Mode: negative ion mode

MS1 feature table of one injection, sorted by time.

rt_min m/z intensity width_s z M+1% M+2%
6.34 148.908 1.4e1 9 - - -
6.36 244.861 1.0e1 6 - - -
6.36 103.922 9.1e0 19 - - -
6.36 537.713 3.0e0 10 - - -
6.38 535.684 4.1e0 5 - - -
6.39 174.865 1.1e1 7 - - -
6.39 214.829 5.1e0 14 - - -
6.41 182.858 6.1e0 13 - - -
6.41 242.854 5.1e0 7 - - -
6.43 300.790 1.2e1 6 - - -
6.43 245.854 6.1e0 9 - - -
6.43 219.839 6.1e0 10 - - -
6.48 270.858 8.9e0 10 - - -
6.50 117.930 1.2e1 12 - - -
6.50 163.890 7.1e0 22 - - -
6.50 532.755 3.0e0 8 - - -
6.51 222.836 4.1e0 6 - - -
6.51 101.964 4.1e0 7 - - -
6.53 302.787 1.3e1 10 - - -
6.53 256.826 5.7e0 13 - - -
6.55 176.847 9.1e0 8 - - -
6.58 115.921 1.6e1 37 - - -
6.60 146.939 1.5e1 9 - - -
6.60 180.847 1.2e1 15 - - -
6.60 220.827 6.4e0 7 - - -
6.65 250.940 1.5e1 9 - - -
6.67 112.984 5.1e0 14 - - -
6.67 215.824 4.1e0 9 - - -
6.68 137.011 1.1e1 6 - - -
6.70 101.968 5.1e0 10 - - -
6.72 590.624 3.0e0 9 - - -
6.73 632.672 4.1e0 7 - - -
6.79 304.783 1.2e1 9 - - -
6.79 200.896 1.1e1 6 - - -
6.80 270.863 1.4e1 7 - - -
6.84 244.864 8.1e0 7 - - -
6.85 258.805 3.0e0 8 - - -
6.87 142.894 1.5e1 8 - - -
6.87 163.891 6.1e0 4 - - -
6.87 243.866 5.1e0 10 - - -
